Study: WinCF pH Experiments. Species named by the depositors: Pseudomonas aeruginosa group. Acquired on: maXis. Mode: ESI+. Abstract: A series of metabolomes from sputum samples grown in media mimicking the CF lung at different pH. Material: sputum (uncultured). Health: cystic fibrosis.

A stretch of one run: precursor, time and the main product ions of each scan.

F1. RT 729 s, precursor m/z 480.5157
peaks = {103.100: 0.11, 169.937: 0.12, 230.254: 0.09, 241.237: 0.09, 242.290: 0.18, 254.284: 0.18, 256.265: 0.14, 258.279: 0.11, 270.318: 0.10, 324.350: 0.09, 348.183: 0.10, 464.519: 0.18, 477.473: 0.09, 480.520: 1.00}

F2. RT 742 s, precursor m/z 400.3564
peaks = {124.084: 0.12, 144.092: 0.10, 145.103: 0.12, 148.092: 0.11, 157.106: 0.10, 172.134: 0.16, 185.140: 0.13, 258.181: 0.11, 259.187: 0.12, 268.298: 0.14, 283.261: 0.12, 284.775: 0.11, 384.324: 0.14, 400.359: 1.00}

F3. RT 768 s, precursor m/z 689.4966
peaks = {86.092: 0.10, 146.986: 0.13, 182.195: 0.12, 184.074: 1.00, 185.081: 0.13, 188.118: 0.11, 213.076: 0.12, 229.162: 0.13, 253.115: 0.15, 466.247: 0.11, 557.473: 0.11, 577.365: 0.16, 687.555: 0.11, 689.495: 0.35}

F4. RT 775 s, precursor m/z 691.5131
peaks = {104.110: 0.10, 109.062: 0.12, 166.060: 0.11, 180.068: 0.11, 180.087: 0.11, 184.074: 1.00, 186.087: 0.11, 426.477: 0.11, 579.378: 0.12, 687.529: 0.09, 688.436: 0.09, 688.494: 0.10, 689.497: 0.35, 691.505: 0.65}

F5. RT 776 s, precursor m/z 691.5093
peaks = {125.000: 0.16, 153.117: 0.10, 184.021: 0.12, 184.074: 1.00, 185.081: 0.11, 241.067: 0.08, 259.092: 0.09, 355.198: 0.09, 467.175: 0.12, 479.408: 0.12, 543.251: 0.10, 579.385: 0.18, 689.497: 0.44, 691.513: 0.50}

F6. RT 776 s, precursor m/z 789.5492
peaks = {119.093: 0.06, 125.000: 0.07, 146.984: 0.13, 165.128: 0.06, 183.981: 0.06, 184.075: 1.00, 185.077: 0.10, 186.073: 0.06, 207.152: 0.07, 603.511: 0.06, 606.568: 0.09, 786.605: 0.09, 787.611: 0.11, 789.545: 0.19}

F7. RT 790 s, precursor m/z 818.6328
peaks = {86.094: 0.04, 184.075: 1.00, 185.078: 0.09, 615.574: 0.04, 632.582: 0.06, 759.525: 0.07, 760.579: 0.36, 761.586: 0.14, 762.552: 0.04, 762.591: 0.06}

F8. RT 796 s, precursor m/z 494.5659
peaks = {97.102: 0.02, 98.984: 0.02, 107.061: 0.03, 123.094: 0.03, 147.046: 0.02, 184.075: 0.11, 192.192: 0.02, 227.121: 0.02, 242.284: 0.04, 270.322: 0.02, 301.960: 0.02, 313.287: 0.02, 488.802: 0.03, 494.567: 1.00}

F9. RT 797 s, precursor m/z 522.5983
peaks = {120.968: 0.04, 184.074: 0.22, 186.084: 0.04, 186.912: 0.05, 188.028: 0.05, 253.985: 0.04, 256.255: 0.04, 264.273: 0.04, 270.309: 0.04, 328.191: 0.04, 332.045: 0.05, 415.854: 0.04, 477.156: 0.04, 522.598: 1.00}

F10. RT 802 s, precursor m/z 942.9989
peaks = {126.055: 0.23, 202.769: 0.15, 204.085: 0.20, 253.763: 0.18, 274.094: 0.28, 292.110: 0.27, 366.142: 1.00, 367.144: 0.19, 520.504: 0.69, 521.522: 0.19, 538.518: 0.21, 657.232: 0.58, 760.584: 0.17, 846.631: 0.15}
